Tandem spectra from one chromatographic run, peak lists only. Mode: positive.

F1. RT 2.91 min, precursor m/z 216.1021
{159.067, 294}
{162.057, 234}
{167.066, 117}
{170.060, 230}
{172.075, 485}
{174.086, 117}
{175.063, 140}
{182.100, 282}
{183.067, 517}
{184.072, 684}
{186.056, 188}
{198.090, 999}
{199.098, 450}
{216.104, 347}

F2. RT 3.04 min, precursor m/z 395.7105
{70.067, 172}
{120.080, 596}
{121.082, 160}
{127.088, 234}
{136.078, 350}
{155.081, 522}
{181.093, 145}
{217.133, 999}
{229.155, 436}
{233.125, 311}
{245.128, 240}
{246.131, 142}
{261.127, 682}
{302.163, 181}

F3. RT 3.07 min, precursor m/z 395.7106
{70.065, 237}
{119.050, 183}
{120.084, 150}
{127.088, 301}
{136.076, 717}
{155.079, 183}
{217.133, 999}
{229.150, 275}
{233.128, 416}
{245.127, 355}
{261.119, 330}
{290.154, 183}
{371.204, 147}
{377.696, 128}

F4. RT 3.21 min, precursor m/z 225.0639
{105.004, 101}
{120.048, 126}
{121.054, 92}
{128.046, 97}
{150.038, 158}
{152.048, 223}
{171.055, 83}
{178.029, 248}
{179.059, 999}
{180.063, 153}
{197.071, 164}
{198.080, 67}
{207.054, 279}
{225.061, 200}

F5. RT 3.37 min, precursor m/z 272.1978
{159.070, 153}
{160.066, 107}
{173.082, 58}
{174.052, 74}
{175.058, 102}
{184.075, 441}
{198.089, 116}
{199.090, 67}
{201.929, 70}
{214.044, 72}
{256.174, 72}
{264.007, 72}
{270.187, 330}
{272.200, 999}

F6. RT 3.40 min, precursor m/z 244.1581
{146.067, 110}
{147.060, 102}
{159.068, 999}
{160.068, 223}
{172.077, 264}
{174.047, 132}
{175.063, 124}
{184.073, 80}
{186.061, 99}
{187.051, 96}
{210.089, 182}
{214.109, 85}
{216.100, 107}
{242.153, 85}

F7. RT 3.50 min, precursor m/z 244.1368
{146.057, 213}
{154.067, 150}
{158.061, 238}
{159.069, 999}
{160.070, 114}
{162.051, 152}
{172.075, 494}
{174.080, 112}
{175.061, 266}
{176.070, 294}
{186.057, 185}
{212.106, 210}
{216.097, 172}
{242.163, 193}

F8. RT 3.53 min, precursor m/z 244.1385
{101.038, 137}
{145.049, 161}
{159.066, 999}
{162.053, 317}
{172.078, 331}
{173.073, 161}
{174.050, 152}
{176.064, 152}
{184.072, 677}
{185.084, 327}
{186.059, 256}
{198.099, 175}
{212.107, 218}
{226.118, 185}

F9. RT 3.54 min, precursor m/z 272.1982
{145.049, 107}
{147.067, 97}
{159.068, 651}
{160.069, 122}
{172.078, 141}
{173.080, 200}
{184.077, 261}
{185.084, 97}
{186.089, 127}
{188.064, 97}
{198.089, 95}
{265.210, 83}
{270.183, 624}
{272.197, 999}

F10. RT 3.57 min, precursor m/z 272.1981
{159.066, 526}
{160.077, 130}
{168.081, 206}
{172.074, 220}
{184.076, 416}
{185.082, 276}
{186.092, 203}
{189.071, 153}
{198.087, 173}
{202.083, 117}
{209.130, 127}
{256.174, 127}
{270.182, 722}
{272.196, 999}

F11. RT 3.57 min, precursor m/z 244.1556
{146.060, 321}
{159.067, 929}
{160.073, 214}
{172.079, 604}
{174.053, 367}
{175.068, 279}
{176.065, 474}
{184.074, 999}
{185.090, 218}
{186.065, 418}
{188.064, 260}
{197.086, 260}
{212.112, 256}
{242.158, 349}

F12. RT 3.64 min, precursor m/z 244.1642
{130.066, 115}
{146.061, 171}
{147.071, 129}
{159.065, 999}
{160.076, 228}
{172.076, 477}
{173.073, 91}
{174.052, 249}
{175.062, 426}
{184.076, 316}
{185.080, 185}
{199.095, 99}
{227.087, 99}
{242.153, 99}

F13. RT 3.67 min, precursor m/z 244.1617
{115.057, 69}
{146.059, 133}
{147.067, 237}
{159.067, 999}
{160.069, 156}
{160.890, 89}
{172.075, 332}
{174.053, 160}
{175.061, 393}
{184.078, 150}
{185.087, 75}
{186.079, 154}
{192.062, 91}
{242.156, 235}

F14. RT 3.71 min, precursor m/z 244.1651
{128.046, 64}
{130.070, 62}
{147.068, 96}
{158.059, 213}
{159.068, 999}
{160.072, 128}
{172.076, 709}
{173.087, 208}
{174.054, 84}
{175.065, 224}
{184.077, 190}
{185.078, 187}
{186.076, 108}
{242.154, 204}

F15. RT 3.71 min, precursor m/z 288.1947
{158.060, 114}
{159.070, 499}
{160.076, 172}
{162.056, 193}
{172.078, 158}
{174.052, 116}
{175.064, 284}
{184.075, 276}
{198.092, 234}
{199.094, 172}
{270.187, 514}
{271.189, 110}
{286.182, 290}
{288.196, 999}

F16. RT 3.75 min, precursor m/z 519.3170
{159.068, 34}
{162.056, 29}
{172.082, 34}
{175.063, 44}
{246.148, 36}
{253.098, 39}
{258.150, 279}
{259.152, 57}
{260.164, 999}
{261.169, 228}
{305.086, 35}
{386.467, 43}
{395.479, 60}
{517.282, 37}

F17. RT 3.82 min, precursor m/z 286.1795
{159.066, 599}
{160.074, 146}
{172.075, 278}
{173.145, 91}
{174.067, 117}
{175.063, 228}
{183.069, 117}
{184.073, 379}
{185.081, 117}
{188.076, 127}
{197.074, 93}
{198.092, 465}
{270.184, 934}
{286.178, 999}

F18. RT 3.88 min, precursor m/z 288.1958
{159.067, 529}
{160.070, 90}
{162.056, 89}
{172.077, 135}
{175.064, 184}
{183.067, 56}
{184.074, 127}
{186.086, 63}
{198.089, 186}
{200.091, 80}
{270.187, 999}
{271.191, 201}
{286.177, 269}
{288.192, 423}

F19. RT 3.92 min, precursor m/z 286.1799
{159.067, 817}
{160.072, 170}
{172.074, 635}
{173.082, 178}
{174.055, 223}
{175.060, 419}
{176.072, 201}
{183.068, 196}
{184.074, 618}
{188.072, 286}
{198.092, 833}
{270.185, 213}
{284.200, 173}
{286.181, 999}

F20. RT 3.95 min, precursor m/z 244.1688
{130.063, 39}
{159.067, 769}
{160.073, 76}
{168.079, 44}
{172.075, 193}
{173.081, 56}
{175.062, 21}
{184.074, 319}
{185.081, 166}
{186.067, 116}
{188.071, 23}
{198.091, 55}
{242.154, 322}
{244.170, 999}

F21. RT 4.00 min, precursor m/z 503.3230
{135.123, 28}
{153.158, 34}
{242.150, 21}
{244.168, 999}
{245.167, 169}
{246.180, 37}
{257.042, 24}
{258.151, 21}
{260.164, 242}
{261.167, 27}
{312.005, 29}
{319.366, 36}
{379.059, 26}
{415.890, 23}

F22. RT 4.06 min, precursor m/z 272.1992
{130.063, 34}
{158.060, 40}
{159.068, 487}
{160.071, 37}
{168.082, 51}
{172.075, 213}
{175.062, 34}
{184.076, 269}
{185.081, 180}
{186.086, 63}
{198.092, 45}
{199.095, 35}
{270.187, 350}
{272.202, 999}

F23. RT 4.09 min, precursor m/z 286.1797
{146.059, 105}
{158.056, 116}
{159.069, 520}
{160.073, 121}
{162.053, 130}
{172.077, 259}
{175.062, 544}
{183.068, 143}
{184.075, 256}
{185.083, 167}
{186.083, 126}
{188.072, 184}
{198.091, 264}
{286.180, 999}

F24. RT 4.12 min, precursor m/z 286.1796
{146.061, 157}
{158.057, 333}
{159.069, 734}
{162.054, 202}
{172.075, 251}
{175.063, 253}
{183.068, 189}
{184.075, 459}
{185.082, 158}
{188.067, 126}
{198.090, 459}
{199.096, 112}
{226.121, 109}
{286.179, 999}

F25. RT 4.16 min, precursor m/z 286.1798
{146.064, 120}
{158.059, 128}
{159.066, 825}
{162.053, 160}
{172.076, 171}
{174.053, 126}
{175.061, 357}
{183.065, 162}
{184.075, 311}
{186.087, 237}
{188.068, 121}
{198.091, 385}
{199.096, 124}
{286.180, 999}

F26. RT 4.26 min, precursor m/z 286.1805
{158.058, 178}
{159.066, 733}
{160.073, 128}
{162.054, 262}
{172.074, 263}
{175.062, 488}
{176.068, 132}
{183.067, 193}
{184.075, 616}
{186.078, 160}
{188.069, 116}
{198.090, 590}
{199.095, 171}
{286.179, 999}

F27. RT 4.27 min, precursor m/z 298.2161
{145.049, 42}
{156.088, 45}
{159.071, 222}
{160.066, 59}
{171.063, 47}
{172.074, 225}
{173.075, 51}
{177.041, 38}
{184.071, 103}
{194.988, 38}
{198.086, 94}
{200.112, 64}
{226.121, 46}
{298.214, 999}

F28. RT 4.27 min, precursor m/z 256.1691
{146.059, 181}
{159.067, 630}
{168.075, 128}
{172.072, 161}
{175.062, 937}
{184.074, 470}
{185.082, 385}
{186.056, 999}
{187.060, 124}
{188.071, 209}
{198.088, 160}
{200.067, 201}
{202.092, 122}
{256.169, 758}

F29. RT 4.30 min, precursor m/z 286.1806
{146.060, 73}
{158.060, 132}
{159.067, 562}
{162.055, 192}
{172.076, 235}
{175.062, 298}
{183.067, 104}
{184.076, 398}
{185.082, 120}
{186.079, 146}
{188.069, 81}
{198.090, 587}
{199.096, 113}
{286.181, 999}

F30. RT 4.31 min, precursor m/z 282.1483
{69.069, 80}
{146.018, 94}
{159.068, 999}
{160.070, 88}
{162.056, 77}
{172.072, 245}
{174.052, 88}
{183.054, 85}
{184.074, 350}
{198.089, 279}
{210.090, 165}
{212.105, 117}
{226.108, 91}
{234.934, 91}

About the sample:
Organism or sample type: Pseudomonas aeruginosa
MS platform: microTOF LC
Study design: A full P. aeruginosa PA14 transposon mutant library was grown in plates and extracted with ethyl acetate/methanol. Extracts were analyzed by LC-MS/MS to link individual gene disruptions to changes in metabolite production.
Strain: PA14
Extract: ethyl acetate/methanol
Genotype: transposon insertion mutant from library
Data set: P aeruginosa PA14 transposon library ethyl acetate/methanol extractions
